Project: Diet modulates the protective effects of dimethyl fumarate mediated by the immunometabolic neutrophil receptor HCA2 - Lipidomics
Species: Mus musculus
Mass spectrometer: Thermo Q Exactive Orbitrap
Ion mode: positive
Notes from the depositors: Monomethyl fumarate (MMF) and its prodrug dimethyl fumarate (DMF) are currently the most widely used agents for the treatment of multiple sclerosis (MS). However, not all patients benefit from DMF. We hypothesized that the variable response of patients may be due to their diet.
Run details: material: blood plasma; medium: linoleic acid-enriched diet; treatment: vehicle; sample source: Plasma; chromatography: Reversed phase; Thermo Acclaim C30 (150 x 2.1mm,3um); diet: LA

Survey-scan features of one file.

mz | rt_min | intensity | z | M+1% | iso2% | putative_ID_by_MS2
760.455 | 1.20 | 4.3e7 | 2 | 67 | - |
716.430 | 1.20 | 3.9e7 | 2 | 65 | - |
738.442 | 1.20 | 3.8e7 | 2 | 77 | - |
782.468 | 1.20 | 3.7e7 | 2 | 74 | - |
694.417 | 1.20 | 3.6e7 | 2 | 76 | - |
804.481 | 1.20 | 3.2e7 | 2 | 64 | - |
672.404 | 1.20 | 3.2e7 | 2 | 67 | - |
542.667 | 1.20 | 2.5e7 | - | - | - |
826.493 | 1.20 | 2.4e7 | 2 | 55 | - |
650.391 | 1.20 | 1.9e7 | 2 | 80 | - |
628.378 | 1.20 | 1.6e7 | 2 | 60 | - |
606.365 | 1.20 | 1.4e7 | - | - | - |
748.907 | 1.23 | 1.8e7 | 2 | 64 | - |
762.934 | 1.23 | 1.6e7 | 1 | 21 | - |
740.921 | 1.23 | 1.6e7 | 2 | 69 | - |
806.959 | 1.23 | 1.3e7 | - | - | - |
831.449 | 1.27 | 5.2e7 | 2 | 98 | - |
861.449 | 1.27 | 4.9e7 | 2 | 76 | - |
677.359 | 1.27 | 4.6e7 | 2 | 71 | - |
883.462 | 1.27 | 3.7e7 | 2 | 96 | - |
905.475 | 1.27 | 3.4e7 | 2 | 86 | - |
759.371 | 1.27 | 2.3e7 | 2 | 94 | - |
919.501 | 1.27 | 2.3e7 | 2 | 66 | - |
737.358 | 1.27 | 2.3e7 | 2 | 47 | - |
825.410 | 1.27 | 2.2e7 | 2 | 96 | - |
927.488 | 1.27 | 2.2e7 | 2 | 82 | - |
781.384 | 1.27 | 2.1e7 | 2 | 91 | - |
949.501 | 1.27 | 1.6e7 | 2 | 83 | - |
718.908 | 1.27 | 1.3e7 | 2 | 73 | - |
787.423 | 1.29 | 8.4e7 | 2 | 74 | - |
743.397 | 1.29 | 8.2e7 | 2 | 66 | - |
751.384 | 1.29 | 8.1e7 | 2 | 75 | - |
773.397 | 1.29 | 8.0e7 | 2 | 64 | - |
721.385 | 1.29 | 7.4e7 | 2 | 67 | - |
765.410 | 1.29 | 7.4e7 | 2 | 82 | - |
699.372 | 1.29 | 7.2e7 | 2 | 52 | - |
817.423 | 1.29 | 7.1e7 | 2 | 74 | - |
795.410 | 1.29 | 7.1e7 | 2 | 97 | - |
729.372 | 1.29 | 6.7e7 | 2 | 73 | - |
809.436 | 1.29 | 6.6e7 | 2 | 72 | - |
839.436 | 1.29 | 6.0e7 | 2 | 80 | - |
707.359 | 1.29 | 5.4e7 | 2 | 68 | - |
685.346 | 1.29 | 5.2e7 | 2 | 50 | - |
853.462 | 1.29 | 4.2e7 | 2 | 88 | - |
875.475 | 1.29 | 3.9e7 | 2 | 67 | - |
655.346 | 1.29 | 3.3e7 | 2 | 54 | - |
663.333 | 1.29 | 3.2e7 | 2 | 48 | - |
803.397 | 1.29 | 3.0e7 | 2 | 54 | - |
897.488 | 1.29 | 3.0e7 | 2 | 72 | - |
633.333 | 1.29 | 2.3e7 | 2 | 83 | - |
715.345 | 1.29 | 2.2e7 | 2 | 68 | - |
641.320 | 1.29 | 2.0e7 | 2 | 68 | - |
847.423 | 1.29 | 1.9e7 | 2 | 69 | - |
611.320 | 1.29 | 1.6e7 | 2 | 62 | - |
1287.702 | 1.29 | 1.5e7 | 1 | 69 | 27 |
869.436 | 1.29 | 1.4e7 | 2 | 105 | - |
941.514 | 1.29 | 1.4e7 | 2 | 83 | - |
671.320 | 1.29 | 1.4e7 | - | - | - |
770.920 | 1.29 | 1.3e7 | 2 | 52 | - |
279.115 | 1.69 | 5.0e7 | 1 | 14 | 4 |
344.277 | 1.73 | 1.5e7 | 1 | 22 | 2 |
440.274 | 1.81 | 1.0e8 | 1 | 21 | 4 | C20H43NO7P+
462.256 | 1.81 | 1.9e7 | 1 | 23 | 3 |
468.305 | 2.29 | 2.8e8 | 1 | 26 | 4 | LPC 14:0, C22H46NO7P [M+H]+
518.321 | 2.29 | 5.7e7 | 1 | 30 | 6 | LPC 18:3, C26H48NO7P [M+H]+
490.287 | 2.29 | 3.3e7 | 1 | 23 | - |
935.604 | 2.29 | 1.5e7 | 1 | 41 | 10 | C44H93N2O14P2+
957.586 | 2.29 | 1.4e7 | 1 | 43 | 16 | C44H92N2NaO14P2+
516.303 | 2.38 | 2.4e7 | 1 | 19 | - |
494.321 | 2.42 | 3.4e8 | 1 | 26 | 5 |
987.635 | 2.42 | 2.6e7 | 1 | 53 | 20 |
1009.617 | 2.42 | 1.5e7 | 1 | 49 | - |
568.336 | 2.46 | 1.9e8 | 1 | 33 | 5 | LPC 22:6, C30H50NO7P [M+H]+
1013.650 | 2.46 | 4.6e7 | 1 | 51 | 18 |
1037.649 | 2.46 | 3.0e7 | 1 | 60 | - |
1035.632 | 2.46 | 2.1e7 | 1 | 50 | - |
1087.665 | 2.51 | 5.7e7 | 1 | 60 | 21 |
1085.647 | 2.51 | 2.2e7 | 1 | 65 | - |
566.318 | 2.51 | 1.8e7 | 1 | 28 | - |
1111.664 | 2.51 | 1.7e7 | 1 | 58 | - |
1109.647 | 2.51 | 1.4e7 | 1 | 56 | - |
544.336 | 2.56 | 6.4e8 | 1 | 32 | 5 |
1063.665 | 2.61 | 1.4e8 | 1 | 59 | 22 |
520.336 | 2.65 | 2.0e9 | 1 | 29 | 5 |
1039.666 | 2.65 | 3.9e8 | 1 | 58 | 18 |
502.326 | 2.65 | 5.4e7 | 1 | 30 | - |
1061.647 | 2.72 | 5.6e7 | 1 | 57 | - |
455.269 | 2.75 | 1.0e8 | 1 | 30 | - |
542.318 | 2.75 | 3.9e7 | 1 | 29 | - | C26H50NNaO7P+
508.336 | 2.82 | 2.2e7 | 1 | 27 | - |
1015.664 | 2.85 | 2.0e7 | 1 | 53 | - |
1037.646 | 2.85 | 1.4e7 | - | - | - |
1091.695 | 2.89 | 1.5e7 | 1 | 51 | 22 |
546.351 | 2.92 | 4.5e8 | 1 | 30 | 6 |
570.351 | 2.92 | 1.2e8 | 1 | 33 | 7 |
518.318 | 2.92 | 8.1e7 | 1 | 26 | - |
568.333 | 2.92 | 6.1e7 | 1 | 30 | - |
592.333 | 2.92 | 1.6e7 | - | - | - |
1040.668 | 3.03 | 1.6e7 | - | - | - |
991.667 | 3.08 | 3.8e8 | 1 | 50 | 16 | C48H101N2O14P2+
478.326 | 3.08 | 5.6e7 | 1 | 26 | - |
1013.648 | 3.08 | 3.8e7 | 1 | 54 | - |
496.337 | 3.15 | 1.9e9 | 1 | 28 | 5 |
1041.681 | 3.15 | 6.7e7 | 1 | 63 | - |
1039.664 | 3.18 | 2.7e7 | - | - | - |
1024.726 | 3.18 | 1.5e7 | 1 | 80 | - |
1017.682 | 3.22 | 2.4e8 | 1 | 48 | 16 |
1067.694 | 3.22 | 3.7e7 | 1 | 59 | - |
522.352 | 3.26 | 2.5e9 | 1 | 29 | 5 |
1043.697 | 3.26 | 4.8e8 | 1 | 59 | 20 | C52H105N2O14P2+
529.396 | 3.26 | 1.5e8 | 1 | 25 | 5 |
504.341 | 3.26 | 6.4e7 | 1 | 28 | 5 |
1050.741 | 3.26 | 5.7e7 | 1 | 45 | 19 |
1065.678 | 3.37 | 6.6e7 | 1 | 56 | - | C52H104N2NaO14P2+
544.333 | 3.41 | 5.5e7 | 1 | 29 | - | LPC 18:1, C26H52NO7P [M+Na]+
485.260 | 3.41 | 1.5e7 | 1 | 27 | - |
689.115 | 3.41 | 1.4e7 | 3 | 96 | - |
659.764 | 3.45 | 1.7e7 | 3 | 99 | - |
645.089 | 3.45 | 1.6e7 | 3 | 121 | - |
674.439 | 3.45 | 1.5e7 | 3 | 81 | - |
548.367 | 3.50 | 1.0e8 | 1 | 30 | 6 |
914.590 | 3.50 | 2.0e7 | 2 | 100 | - |
570.348 | 3.50 | 1.7e7 | 1 | 26 | - |
936.603 | 3.50 | 1.5e7 | 2 | 91 | - |
630.413 | 3.50 | 1.4e7 | 3 | 113 | - |
870.564 | 3.54 | 2.9e7 | 2 | 96 | - |
892.577 | 3.54 | 2.2e7 | 2 | 117 | - |
848.551 | 3.59 | 3.0e7 | 2 | 87 | - |
482.357 | 3.59 | 2.6e7 | 1 | 31 | 5 | C24H53NO6P+
826.538 | 3.59 | 2.6e7 | 2 | 90 | - |
510.352 | 3.63 | 2.6e7 | 1 | 33 | 5 |
804.525 | 3.63 | 1.9e7 | 2 | 87 | - |
616.172 | 3.68 | 8.3e7 | 1 | 37 | 9 |
508.373 | 3.73 | 1.4e7 | 1 | 27 | - |
1139.535 | 3.85 | 1.6e7 | 1 | 66 | 24 |
546.350 | 3.89 | 2.0e8 | 1 | 30 | 5 |
487.276 | 3.89 | 2.7e7 | 1 | 29 | - |
524.368 | 3.98 | 2.6e9 | 1 | 31 | 5 | C26H55NO7P+
1047.729 | 3.98 | 4.8e8 | 1 | 57 | 19 | C52H109N2O14P2+
1069.711 | 3.98 | 1.2e8 | 1 | 61 | 16 | C52H108N2NaO14P2+
506.358 | 3.98 | 6.7e7 | 1 | 28 | 6 | C26H53NO6P+
1593.072 | 3.98 | 2.9e7 | 1 | 117 | 52 |
1331.893 | 3.98 | 1.6e7 | 2 | 89 | - |
1070.213 | 3.98 | 1.4e7 | - | - | - |
550.383 | 4.06 | 8.8e7 | 1 | 33 | 7 |
1073.744 | 4.06 | 2.0e7 | 1 | 62 | 20 |
482.321 | 4.09 | 1.4e7 | 1 | 23 | - |
282.277 | 4.18 | 1.4e7 | 1 | 18 | - | FA 18:1 amide, C18H35NO [M+H]+
538.384 | 4.37 | 2.1e7 | 1 | 31 | 6 | LPC 19:0, C27H56NO7P [M+H]+
574.382 | 4.79 | 2.1e7 | 1 | 30 | 6 |
622.442 | 4.83 | 7.6e7 | 1 | 37 | 8 | C32H65NO8P+
644.424 | 4.83 | 4.9e7 | 1 | 35 | 8 |
552.400 | 4.83 | 3.3e7 | 1 | 31 | 6 | LPC 20:0, C28H58NO7P [M+H]+
641.461 | 4.83 | 1.7e7 | 1 | 36 | 7 | C33H67N2O6P [M+Na]+
619.479 | 4.83 | 1.5e7 | 1 | 39 | 7 | C33H68N2O6P+
647.512 | 5.72 | 5.2e7 | 1 | 39 | 9 |
672.457 | 5.76 | 4.9e7 | 1 | 39 | 8 | C34H68NNaO8P+
669.494 | 5.76 | 4.3e7 | 1 | 38 | 9 |
650.475 | 5.82 | 1.0e8 | 1 | 37 | 8 | C34H69NO8P+
675.675 | 5.86 | 3.3e7 | 1 | 50 | 12 |
338.341 | 5.86 | 3.0e7 | 1 | 23 | - | FA 22:1 amide, C22H43NO [M+H]+
702.507 | 6.19 | 2.8e7 | 1 | 43 | 10 | C38H72NO8P [M+H]+
479.371 | 6.59 | 1.9e7 | 1 | 30 | 5 |
675.543 | 6.93 | 1.4e8 | 1 | 42 | 10 | C37H75N2O6P [M+H]+
778.536 | 6.93 | 5.5e7 | 1 | 48 | - | C44H76NO8P [M+H]+
697.524 | 6.93 | 5.4e7 | 1 | 41 | 10 | C37H75N2NaO6P+
700.487 | 7.02 | 6.6e7 | 1 | 39 | 9 | C36H72NNaO8P+
678.505 | 7.06 | 3.2e8 | 1 | 40 | 9 | PC 28:0, C36H72NO8P [M+H]+
854.567 | 7.06 | 6.8e7 | 1 | 56 | 16 | PC 42:10, C50H80NO8P [M+H]+
1372.792 | 7.06 | 2.4e7 | 1 | 77 | 31 |
701.557 | 7.11 | 1.3e8 | 1 | 44 | 10 | C39H77N2O6P [M+H]+
804.551 | 7.11 | 7.1e7 | 1 | 52 | 15 | C46H79NO8P+
704.521 | 7.16 | 2.0e8 | 1 | 42 | 10 | C38H75NO8P+
726.502 | 7.16 | 3.9e7 | 1 | 42 | 11 |
723.539 | 7.16 | 3.3e7 | 1 | 43 | 10 | C39H77N2NaO6P+
754.537 | 7.26 | 2.3e8 | 1 | 47 | 12 |
776.518 | 7.26 | 4.5e7 | 1 | 47 | - |
830.567 | 7.40 | 1.8e8 | 1 | 53 | 16 |
802.534 | 7.40 | 3.1e7 | 1 | 44 | - | C44H78NO8P [M+Na]+
852.549 | 7.40 | 2.7e7 | 1 | 55 | - |
608.463 | 7.40 | 2.2e7 | 1 | 35 | 7 | LPC 24:0, C32H66NO7P [M+H]+
730.537 | 7.46 | 6.4e8 | 1 | 45 | 12 | C40H77NO8P+
780.552 | 7.46 | 2.1e8 | 1 | 49 | - | C44H78NO8P [M+H]+
752.518 | 7.46 | 9.5e7 | 1 | 45 | - |
756.553 | 7.62 | 4.8e8 | 1 | 47 | 13 |
689.558 | 7.62 | 7.2e7 | 1 | 42 | 10 |
778.534 | 7.62 | 6.1e7 | 1 | 50 | - | C42H78NNaO8P+
711.540 | 7.62 | 1.5e7 | 1 | 42 | 10 |
806.568 | 7.74 | 4.9e8 | 1 | 51 | 14 | C46H81NO8P+
828.549 | 7.74 | 6.3e7 | 1 | 49 | - | C46H80NO8P [M+Na]+
599.502 | 7.85 | 6.6e7 | 1 | 43 | 10 |
876.557 | 7.85 | 3.1e7 | 1 | 53 | - |
719.569 | 7.85 | 1.8e7 | 1 | 46 | - | C39H79N2O7P [M+H]+
718.537 | 7.91 | 1.4e7 | 1 | 33 | 10 |
782.568 | 7.95 | 9.4e8 | 1 | 49 | 13 |
1564.127 | 7.95 | 2.4e7 | 1 | 89 | 46 |
1586.109 | 7.95 | 1.7e7 | 1 | 85 | 84 |
804.549 | 8.02 | 1.1e8 | 1 | 49 | - |
768.553 | 8.02 | 2.7e7 | 1 | 45 | - |
625.518 | 8.02 | 2.3e7 | 1 | 44 | 9 | C41H70O5 [M+H-H2O]+
856.583 | 8.07 | 5.9e7 | 1 | 54 | 15 | C50H83NO8P+
575.502 | 8.07 | 1.7e7 | 1 | 37 | 9 |
794.568 | 8.19 | 1.6e7 | 1 | 48 | - | C45H81NO8P+
778.535 | 8.24 | 5.7e7 | 1 | 45 | - | C42H78NNaO8P+
740.559 | 8.24 | 1.6e7 | 1 | 45 | 11 | PC O-34:4, C42H78NO7P [M+H]+
756.553 | 8.29 | 4.4e8 | 1 | 46 | 12 | PC 34:3, C42H78NO8P [M+H]+
744.553 | 8.29 | 8.1e7 | 1 | 45 | 11 | C41H78NO8P [M+H]+
1194.816 | 8.29 | 5.7e7 | 1 | 81 | 32 |
806.568 | 8.39 | 3.3e9 | 1 | 51 | 18 | C46H81NO8P+
1612.127 | 8.39 | 2.5e8 | 1 | 95 | 62 |
828.548 | 8.39 | 8.1e7 | 1 | 54 | 22 |
770.568 | 8.39 | 3.5e7 | 1 | 51 | 11 | C43H80NO8P [M+H]+
1562.111 | 8.39 | 3.2e7 | 1 | 92 | - |
1634.109 | 8.39 | 2.7e7 | 1 | 121 | 83 |
1588.126 | 8.39 | 2.3e7 | 1 | 91 | - |
703.574 | 8.46 | 1.1e9 | 1 | 44 | 11 |
1509.133 | 8.46 | 1.1e8 | 1 | 96 | 51 |
725.555 | 8.46 | 2.8e7 | 1 | 44 | 12 |
1406.139 | 8.46 | 1.9e7 | 1 | 90 | - |
1531.115 | 8.46 | 1.8e7 | 1 | 105 | 62 |
806.647 | 8.46 | 1.7e7 | 1 | 57 | - |
806.506 | 8.46 | 1.4e7 | 1 | 61 | - |
832.582 | 8.53 | 9.1e8 | 1 | 54 | 15 | C48H82NO8P [M+H]+
1638.142 | 8.53 | 6.9e7 | 1 | 95 | 60 |
1512.093 | 8.53 | 3.8e7 | 1 | 107 | - |
776.578 | 8.53 | 1.9e7 | 1 | 50 | - |
1535.156 | 8.53 | 1.7e7 | 1 | 86 | - |
1664.158 | 8.53 | 1.6e7 | 1 | 97 | 55 |
706.537 | 8.59 | 5.4e8 | 1 | 43 | 10 | C38H77NO8P+
854.564 | 8.59 | 3.1e7 | 1 | 55 | - | C48H82NO8P [M+Na]+
728.519 | 8.59 | 2.1e7 | 1 | 40 | - |
599.502 | 8.59 | 1.4e7 | - | - | - |
802.594 | 8.59 | 1.3e7 | 1 | 55 | 11 |
738.645 | 8.64 | 2.6e8 | 1 | 45 | 11 |
1538.110 | 8.64 | 4.3e7 | 1 | 88 | - |
732.553 | 8.69 | 2.3e9 | 1 | 44 | 11 |
1464.097 | 8.69 | 1.4e8 | 1 | 93 | 42 |
754.534 | 8.69 | 9.1e7 | 1 | 43 | - |
1438.080 | 8.69 | 3.0e7 | 1 | 92 | - |
1488.092 | 8.69 | 2.0e7 | 1 | 73 | - |
1514.112 | 8.76 | 2.6e8 | 1 | 97 | - |
729.590 | 8.76 | 2.5e7 | 1 | 44 | 11 | C41H82N2O6P+
782.568 | 8.82 | 6.0e9 | 1 | 49 | - |
1564.128 | 8.82 | 6.8e8 | 1 | 96 | 50 |
804.548 | 8.82 | 5.6e7 | 1 | 48 | - | C46H79NO8P+
786.578 | 8.82 | 2.4e7 | - | - | - |
764.521 | 8.82 | 1.8e7 | 1 | 52 | - | C43H75NO8P+
1586.108 | 8.82 | 1.5e7 | 1 | 115 | - |
1547.085 | 8.82 | 1.4e7 | 1 | 58 | 20 |
1590.143 | 8.89 | 2.5e8 | 1 | 99 | 52 |
570.546 | 8.89 | 4.4e7 | 1 | 35 | - |
808.582 | 8.95 | 2.4e9 | 1 | 51 | 14 |
1616.158 | 8.95 | 8.4e7 | 1 | 105 | 54 |
830.565 | 8.95 | 2.9e7 | 1 | 48 | - |
682.559 | 8.95 | 1.8e7 | - | - | - |
1567.144 | 9.01 | 2.1e8 | - | - | - |
1540.128 | 9.01 | 2.1e8 | 1 | 97 | - |
758.569 | 9.06 | 7.9e9 | 1 | 47 | 12 | C42H81NO8P+
1543.589 | 9.06 | 2.6e7 | 1 | 71 | - |
1490.111 | 9.06 | 2.5e7 | 1 | 101 | - |
2298.686 | 9.06 | 1.6e7 | 1 | 89 | 62 |
1516.130 | 9.12 | 2.5e9 | 1 | 93 | 47 |
758.627 | 9.12 | 3.0e7 | 1 | 37 | - |
1538.109 | 9.12 | 2.3e7 | 1 | 123 | - |
1517.336 | 9.12 | 1.4e7 | - | - | - |
1542.145 | 9.18 | 1.1e9 | 1 | 93 | 46 |
780.550 | 9.18 | 8.2e7 | 1 | 46 | - | C42H80NO8P [M+Na]+
2322.187 | 9.18 | 1.4e7 | 2 | 157 | - |
2321.689 | 9.18 | 1.4e7 | 1 | 162 | - |
1551.620 | 9.18 | 1.3e7 | 2 | 98 | - |
784.584 | 9.25 | 3.8e9 | 1 | 49 | 14 |
1568.159 | 9.25 | 3.2e8 | 1 | 93 | 46 |
1564.126 | 9.25 | 3.5e7 | 1 | 111 | - |
1498.083 | 9.25 | 2.9e7 | 1 | 74 | 42 |
1564.629 | 9.25 | 1.8e7 | 2 | 219 | - |
1569.606 | 9.25 | 1.5e7 | 1 | 69 | - |
2335.694 | 9.25 | 1.3e7 | 1 | 81 | - |
806.566 | 9.32 | 9.1e7 | 1 | 47 | - |
740.523 | 9.32 | 5.0e7 | 1 | 42 | - | C41H75NO8P+
770.568 | 9.32 | 4.1e7 | 1 | 48 | 15 | C43H81NO8P+
1524.099 | 9.32 | 3.2e7 | 1 | 88 | 44 |
832.584 | 9.32 | 2.5e7 | 1 | 64 | - | PC 40:7, C48H82NO8P [M+H]+
599.502 | 9.32 | 2.3e7 | 1 | 45 | - |
1590.141 | 9.32 | 2.2e7 | - | - | - |
766.537 | 9.37 | 4.8e7 | 1 | 47 | 11 | C43H77NO8P+
577.518 | 9.37 | 4.1e7 | 1 | 37 | - | C37H69O4+
820.583 | 9.37 | 2.2e7 | 1 | 51 | - | C47H82NO8P [M+H]+
625.518 | 9.37 | 1.7e7 | 1 | 46 | - | C41H69O4+
1550.113 | 9.37 | 1.7e7 | 1 | 94 | 79 |
796.583 | 9.43 | 4.3e7 | 1 | 51 | 13 | C45H83NO8P+
720.554 | 9.43 | 1.5e7 | 1 | 45 | - | C39H79NO8P+
842.626 | 9.43 | 1.4e7 | 1 | 59 | - |
1511.174 | 9.48 | 5.6e7 | 1 | 86 | 40 |
775.595 | 9.48 | 2.9e7 | 1 | 43 | - |
830.565 | 9.48 | 2.4e7 | 1 | 60 | - |
808.584 | 9.54 | 1.7e9 | 1 | 53 | - |
753.613 | 9.54 | 1.6e9 | 1 | 44 | 11 |
1537.189 | 9.54 | 2.1e8 | 1 | 88 | 43 |
1561.189 | 9.54 | 1.2e8 | 1 | 84 | 52 |
752.607 | 9.54 | 9.7e7 | - | - | - |
1616.160 | 9.54 | 6.2e7 | 1 | 104 | - |
792.589 | 9.54 | 5.5e7 | 1 | 51 | 12 | PC O-38:6, C46H82NO7P [M+H]+
1506.218 | 9.54 | 5.4e7 | 1 | 92 | 43 |
716.522 | 9.54 | 1.8e7 | 1 | 47 | - | C39H75NO8P+
575.502 | 9.54 | 1.4e7 | 1 | 37 | - | C37H68O5 [M+H-H2O]+
1536.182 | 9.54 | 1.4e7 | - | - | - |
627.534 | 9.61 | 3.1e8 | 1 | 45 | 11 |
1568.161 | 9.61 | 2.8e8 | 1 | 94 | 49 |
1592.160 | 9.61 | 2.2e8 | 1 | 98 | 80 |
746.569 | 9.61 | 1.6e8 | 1 | 47 | 12 | C41H80NO8P [M+H]+
904.590 | 9.61 | 1.3e8 | 1 | 49 | 16 |
1671.139 | 9.61 | 6.2e7 | 1 | 107 | 58 |
887.563 | 9.61 | 4.8e7 | 1 | 51 | 14 |
818.603 | 9.61 | 3.3e7 | 1 | 54 | 18 | PC O-40:7, C48H84NO7P [M+H]+
1695.139 | 9.61 | 2.9e7 | - | - | - |
1530.146 | 9.61 | 2.4e7 | 1 | 93 | 43 |
1640.166 | 9.61 | 2.2e7 | 1 | 93 | - |
784.661 | 9.61 | 1.9e7 | - | - | - |
1774.119 | 9.61 | 1.6e7 | 1 | 90 | 56 |
1792.149 | 9.61 | 1.4e7 | - | - | - |
834.599 | 9.68 | 4.5e8 | 1 | 50 | 16 | C48H84NO8P [M+H]+
1697.150 | 9.68 | 2.2e7 | 1 | 81 | 45 |
748.527 | 9.68 | 2.0e7 | 1 | 47 | - |
1556.161 | 9.68 | 1.7e7 | 1 | 84 | 34 |
810.598 | 9.74 | 1.1e9 | 1 | 50 | 14 |
766.574 | 9.74 | 4.9e7 | 1 | 51 | - | C44H81NO7P+
692.558 | 9.74 | 3.1e7 | 1 | 40 | 8 | C38H79NO7P+
796.584 | 9.86 | 8.0e7 | 1 | 50 | - | C45H83NO8P+
822.599 | 9.86 | 1.6e7 | 1 | 53 | - | C47H85NO8P+
832.582 | 9.92 | 5.5e7 | 1 | 51 | - | C46H84NO8P [M+Na]+
603.535 | 9.92 | 2.6e7 | 1 | 44 | 11 | C39H72O5 [M+H-H2O]+
663.454 | 9.98 | 6.2e8 | 1 | 46 | 11 | Tris(2,4-di-tert-butylphenyl)phosphate, C42H63O4P [M+H]+
1342.928 | 9.98 | 2.1e8 | 1 | 93 | 45 |
607.391 | 9.98 | 1.1e8 | 1 | 44 | 8 |
680.480 | 9.98 | 9.2e7 | 1 | 49 | 12 |
685.435 | 9.98 | 5.7e7 | 1 | 48 | - |
551.328 | 9.98 | 3.5e7 | 1 | 35 | - |
718.575 | 9.98 | 2.2e7 | 1 | 46 | 14 | PC O-32:1, C40H80NO7P [M+H]+
495.266 | 9.98 | 1.9e7 | - | - | - |
766.539 | 10.03 | 1.5e7 | 1 | 44 | - |
768.591 | 10.08 | 4.0e8 | 1 | 50 | 13 | PC O-36:4, C44H82NO7P [M+H]+
772.586 | 10.08 | 2.8e8 | 1 | 49 | 13 | C43H82NO8P [M+H]+
790.572 | 10.08 | 3.4e7 | 1 | 48 | - |
742.574 | 10.08 | 2.6e7 | 1 | 42 | - |
794.569 | 10.08 | 2.4e7 | 1 | 48 | - |
816.587 | 10.08 | 2.2e7 | 1 | 49 | - |
794.604 | 10.14 | 2.6e8 | 1 | 53 | 13 |
798.599 | 10.14 | 4.5e7 | 1 | 50 | 13 | C45H85NO8P+
1556.164 | 10.14 | 3.4e7 | 1 | 89 | 47 |
1552.169 | 10.14 | 3.3e7 | 1 | 98 | 49 |
1578.184 | 10.14 | 3.2e7 | 1 | 97 | 57 |
784.585 | 10.21 | 3.3e9 | 1 | 48 | - |
1568.162 | 10.21 | 2.8e8 | 1 | 99 | 53 |
1590.143 | 10.21 | 2.6e7 | 1 | 110 | 77 |
724.527 | 10.21 | 1.6e7 | - | - | - |
1618.176 | 10.27 | 1.4e8 | 1 | 98 | 68 |
1594.176 | 10.27 | 1.1e8 | 1 | 105 | 58 |
813.609 | 10.27 | 3.1e7 | 1 | 16 | - |
834.600 | 10.34 | 2.3e9 | 1 | 54 | 17 | C48H84NO8P [M+H]+
810.600 | 10.34 | 1.0e9 | 1 | 51 | - | C46H84NO8P [M+H]+
1644.191 | 10.34 | 7.5e7 | 1 | 102 | 57 |
856.581 | 10.34 | 5.0e7 | 1 | 54 | 17 |
860.615 | 10.34 | 4.5e7 | 1 | 55 | 17 |
734.569 | 10.41 | 7.2e8 | 1 | 45 | 11 |
731.606 | 10.41 | 1.3e8 | 1 | 46 | 13 | C41H84N2O6P+
744.590 | 10.41 | 6.7e7 | 1 | 49 | 10 |
1544.159 | 10.41 | 5.9e7 | 1 | 94 | - |
1518.142 | 10.41 | 2.0e7 | 1 | 84 | - |
629.550 | 10.41 | 2.0e7 | 1 | 34 | - |
771.608 | 10.41 | 1.6e7 | - | - | - |
756.551 | 10.41 | 1.3e7 | 1 | 45 | - |
1494.146 | 10.47 | 7.1e7 | 1 | 93 | 45 |
783.569 | 10.47 | 2.6e7 | - | - | - |
760.585 | 10.53 | 8.4e9 | 1 | 46 | 12 | PC 34:1, C42H82NO8P [M+H]+
1520.163 | 10.53 | 1.4e9 | 1 | 92 | 48 |
1900.953 | 10.53 | 2.8e7 | 1 | 49 | - |
2279.737 | 10.53 | 2.6e7 | 1 | 190 | - |
2281.243 | 10.53 | 2.4e7 | 2 | 156 | - |
1901.454 | 10.53 | 1.8e7 | 1 | 39 | - |
2282.749 | 10.53 | 1.5e7 | - | - | - |
2302.722 | 10.53 | 1.5e7 | 1 | 90 | 80 |
1546.177 | 10.66 | 3.8e8 | 1 | 91 | 49 |
782.565 | 10.66 | 5.2e7 | - | - | - | C42H82NNaO8P+
1542.143 | 10.66 | 2.5e7 | 1 | 85 | - |
1574.198 | 10.71 | 4.5e7 | 1 | 37 | - |
1568.157 | 10.71 | 1.7e7 | - | - | - |
2329.744 | 10.71 | 1.5e7 | 1 | 72 | 59 |
1570.178 | 10.78 | 2.8e8 | 1 | 99 | - |
836.614 | 10.78 | 1.2e8 | 1 | 48 | 17 |
684.204 | 10.78 | 1.6e7 | 1 | 60 | 47 |
810.601 | 10.84 | 5.8e9 | 1 | 51 | 15 | PC 38:4, C46H84NO8P [M+H]+
1620.193 | 10.84 | 5.2e8 | 1 | 100 | 56 |
1596.192 | 10.84 | 2.3e8 | 1 | 96 | - |
794.604 | 10.84 | 1.9e7 | 1 | 59 | - | PC O-38:5, C46H84NO7P [M+H]+
1646.206 | 10.84 | 1.7e7 | 1 | 93 | 51 |
832.580 | 10.93 | 6.9e7 | 1 | 51 | - | C46H84NO8P [M+Na]+
1642.174 | 10.93 | 2.5e7 | 1 | 120 | 82 |
1618.175 | 10.93 | 1.5e7 | 1 | 112 | - |
770.607 | 10.93 | 1.4e7 | 1 | 55 | - |
813.613 | 11.04 | 2.0e8 | 1 | 28 | 4 |
